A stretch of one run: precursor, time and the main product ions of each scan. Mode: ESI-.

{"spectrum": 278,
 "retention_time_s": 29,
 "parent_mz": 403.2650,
 "peaks": [[196.9088, 81], [290.8996, 105], [374.2409, 999], [403.2621, 713]]}

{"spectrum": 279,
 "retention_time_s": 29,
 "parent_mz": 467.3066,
 "peaks": [[96.9622, 106], [98.9551, 21], [112.9854, 42], [146.9632, 21], [196.9048, 42], [196.9186, 42], [220.1470, 21], [289.1742, 21], [290.9020, 42], [297.1447, 21], [319.2259, 21], [374.2246, 129], [374.2491, 342], [375.2501, 21], [401.9962, 42], [403.1718, 21], [403.2537, 479], [404.2758, 21], [467.3034, 999]]}

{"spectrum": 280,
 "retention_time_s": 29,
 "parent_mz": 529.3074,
 "peaks": [[59.0106, 107], [171.1291, 54], [311.1733, 107], [374.2463, 107], [403.2509, 161], [403.2706, 107], [467.3034, 999], [468.2881, 54], [468.3063, 107], [485.2882, 54], [529.3133, 978]]}

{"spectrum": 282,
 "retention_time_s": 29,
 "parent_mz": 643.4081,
 "peaks": [[312.1581, 200], [465.2887, 200], [467.3125, 999], [529.2907, 200], [530.3030, 200], [547.2791, 200]]}

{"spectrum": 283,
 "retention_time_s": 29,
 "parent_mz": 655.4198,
 "peaks": [[59.0182, 57], [61.9897, 29], [277.1655, 57], [283.2527, 29], [347.2139, 57], [437.2514, 143], [438.2540, 29], [449.2441, 29], [467.2821, 29], [467.3186, 29], [529.2810, 29], [570.2358, 29], [643.4107, 143], [643.4428, 29], [655.4134, 999]]}

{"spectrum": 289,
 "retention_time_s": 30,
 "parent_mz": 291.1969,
 "peaks": [[68.9943, 46], [79.9574, 999], [80.9670, 93], [96.9608, 46], [102.9218, 93], [112.9869, 232], [114.9324, 46], [174.9757, 46], [181.1461, 93], [181.1537, 139], [183.0612, 46], [196.8654, 46], [196.9107, 185], [224.1744, 93], [225.1390, 93], [242.1774, 93], [291.1968, 941]]}

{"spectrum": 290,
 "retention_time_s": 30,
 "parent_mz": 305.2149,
 "peaks": [[76.9741, 71], [79.9599, 999], [80.9645, 71], [80.9721, 71], [96.9581, 71], [262.0389, 71], [291.1824, 71], [291.2040, 187]]}

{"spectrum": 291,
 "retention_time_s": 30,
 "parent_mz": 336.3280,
 "peaks": [[41.9989, 283], [57.9746, 189], [59.0117, 94], [61.9897, 189], [79.9537, 189], [96.9608, 471], [119.9403, 189], [146.9053, 189], [172.0863, 94], [197.0271, 94], [305.2112, 999]]}

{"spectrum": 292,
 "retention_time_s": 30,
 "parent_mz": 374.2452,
 "peaks": [[373.0675, 5], [374.2409, 999]]}

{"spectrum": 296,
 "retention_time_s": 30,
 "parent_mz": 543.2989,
 "peaks": [[59.0149, 763], [374.2409, 999], [375.2501, 48]]}

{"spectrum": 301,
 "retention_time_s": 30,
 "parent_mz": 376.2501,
 "peaks": [[44.9974, 35], [63.9420, 17], [79.9574, 52], [95.9300, 17], [96.9581, 52], [148.0212, 17], [150.0178, 17], [164.0192, 17], [166.0210, 17], [173.8493, 35], [247.1710, 17], [283.2693, 35], [284.2705, 35], [291.1729, 17], [291.1992, 327], [318.2049, 17], [376.2497, 999]]}

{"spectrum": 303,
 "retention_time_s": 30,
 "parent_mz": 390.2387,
 "peaks": [[59.0138, 999], [60.0154, 77], [283.2622, 62], [390.2396, 200]]}

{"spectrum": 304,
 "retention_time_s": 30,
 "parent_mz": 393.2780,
 "peaks": [[59.0171, 478], [60.0154, 66], [61.9897, 66], [63.9454, 66], [68.9966, 66], [96.9511, 66], [96.9608, 132], [112.9884, 66], [123.9982, 66], [125.0315, 66], [164.0210, 66], [175.0184, 66], [205.9179, 132], [205.9279, 66], [277.1655, 66], [283.2598, 198], [297.2440, 66], [305.2136, 66], [311.1609, 264], [311.1758, 132], [311.2898, 198], [390.2340, 999]]}

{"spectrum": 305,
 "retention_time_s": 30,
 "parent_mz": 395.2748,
 "peaks": [[59.0149, 972], [68.9908, 96], [94.9280, 193], [95.9493, 193], [96.9553, 96], [96.9622, 193], [112.9884, 193], [135.0557, 96], [147.0637, 96], [277.1819, 999], [278.1770, 96], [283.2646, 96], [300.9060, 96], [310.1702, 96], [311.1609, 193], [311.2923, 193], [313.3061, 96], [337.1860, 96], [390.2174, 96], [390.2396, 96], [393.2292, 96], [393.2432, 96]]}

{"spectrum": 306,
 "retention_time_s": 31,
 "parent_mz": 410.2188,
 "peaks": [[59.0160, 235], [177.0692, 78], [277.1772, 157], [311.1559, 78], [311.2997, 157], [325.1833, 999], [326.1799, 157], [353.0429, 157], [353.0587, 78], [374.2409, 157], [395.2352, 157], [395.3861, 78], [396.2303, 157]]}

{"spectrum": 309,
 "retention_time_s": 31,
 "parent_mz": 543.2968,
 "peaks": [[59.0138, 820], [374.2409, 999], [375.2392, 44]]}

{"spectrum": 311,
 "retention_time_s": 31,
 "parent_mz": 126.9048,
 "peaks": [[41.9999, 11], [79.9601, 21], [81.9564, 32], [98.9567, 21], [98.9665, 32], [126.9052, 999]]}

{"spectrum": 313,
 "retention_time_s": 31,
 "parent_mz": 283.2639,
 "peaks": [[265.2493, 8], [283.2649, 999]]}

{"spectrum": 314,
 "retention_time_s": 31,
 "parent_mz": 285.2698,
 "peaks": [[283.2673, 999], [285.2668, 109]]}

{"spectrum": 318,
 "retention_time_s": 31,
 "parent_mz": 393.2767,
 "peaks": [[59.0161, 999], [61.9888, 49], [96.9610, 73], [132.9997, 73], [283.2625, 49], [311.1638, 122], [311.2927, 73], [319.2187, 122], [319.2288, 97], [375.0301, 49], [390.2428, 49]]}

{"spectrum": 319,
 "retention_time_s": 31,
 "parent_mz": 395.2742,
 "peaks": [[59.0172, 999], [79.9563, 200], [80.9659, 200], [95.9591, 400], [112.9856, 200], [116.9296, 200], [135.0624, 200], [147.0657, 599], [177.0807, 200], [196.0031, 200], [206.9195, 200], [255.2375, 200], [259.1766, 200], [277.1752, 599], [283.2697, 200], [297.2346, 200], [311.1662, 599], [311.2802, 400], [337.2096, 400], [393.1851, 400], [393.2130, 400], [395.2692, 400]]}

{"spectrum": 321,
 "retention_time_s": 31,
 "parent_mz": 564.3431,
 "peaks": [[41.9999, 7], [564.3428, 999]]}

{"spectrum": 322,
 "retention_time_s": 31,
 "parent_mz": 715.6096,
 "peaks": [[91.0383, 57], [283.2625, 999], [564.3395, 892], [565.3513, 71]]}

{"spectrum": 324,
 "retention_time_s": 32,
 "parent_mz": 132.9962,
 "peaks": [[60.9740, 999], [74.9900, 333], [78.9880, 333], [102.9320, 666], [102.9890, 333], [132.9981, 666]]}

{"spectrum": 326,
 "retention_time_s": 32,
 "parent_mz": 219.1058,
 "peaks": [[68.9967, 482], [79.9563, 346], [80.9634, 63], [82.9567, 999], [112.9841, 94], [119.9913, 299], [124.0141, 63], [124.9422, 125], [195.1365, 63], [219.1019, 94]]}

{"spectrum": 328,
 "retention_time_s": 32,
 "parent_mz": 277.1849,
 "peaks": [[79.9588, 999], [80.9697, 192], [93.0388, 374], [197.0569, 55], [205.1587, 74], [233.1880, 55], [277.1846, 871]]}

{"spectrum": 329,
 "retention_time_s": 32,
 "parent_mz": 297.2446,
 "peaks": [[61.9877, 73], [71.0520, 73], [79.9601, 454], [80.9710, 146], [83.0476, 73], [93.0266, 73], [96.9582, 292], [98.9595, 73], [113.0932, 73], [121.9401, 73], [132.0550, 73], [167.1384, 73], [169.1572, 73], [181.1577, 73], [183.0177, 999], [184.0228, 365], [195.1385, 73], [197.0530, 73], [198.0187, 73], [233.1923, 146], [253.2546, 219], [277.1846, 855]]}

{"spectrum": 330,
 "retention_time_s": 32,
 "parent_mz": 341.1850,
 "peaks": [[41.9981, 125], [59.0140, 375], [61.9888, 125], [79.9601, 250], [83.0476, 125], [98.9581, 125], [125.0961, 125], [183.0139, 999], [184.0133, 250], [185.0020, 125], [195.1424, 250], [198.0286, 125], [214.0440, 125], [254.2574, 125], [267.2670, 125], [269.2462, 125], [277.1729, 125], [283.2673, 125], [297.1014, 125], [297.1620, 948], [297.2443, 927], [297.2855, 250]]}

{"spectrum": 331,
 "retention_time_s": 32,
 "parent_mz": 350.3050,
 "peaks": [[68.9932, 250], [79.9588, 250], [80.9697, 749], [93.0293, 250], [96.9652, 749], [112.9811, 250], [123.9014, 250], [141.1270, 250], [155.1451, 999], [155.1521, 250], [167.1457, 250], [181.1596, 500], [193.1610, 500], [194.9069, 500], [207.1722, 500], [265.1509, 999], [288.8999, 500], [297.2492, 500], [332.2890, 500], [341.1794, 999], [341.1950, 999], [341.2235, 500]]}

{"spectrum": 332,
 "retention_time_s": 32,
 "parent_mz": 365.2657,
 "peaks": [[59.0129, 48], [96.9596, 71], [283.2720, 999], [284.2661, 48], [350.3186, 48]]}

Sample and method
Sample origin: Homo sapiens
MS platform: ABI Sciex 6600 TripleTOF
Sample: material: Cultured cells; strain: PLC/PRF/5 (PLC) hepatocellular carcinoma cell line; genotype: wild type; chromatography: HILIC; ACQUITY UPLC BEH Amide (100 x 2.1mm,1.7um)
Dataset: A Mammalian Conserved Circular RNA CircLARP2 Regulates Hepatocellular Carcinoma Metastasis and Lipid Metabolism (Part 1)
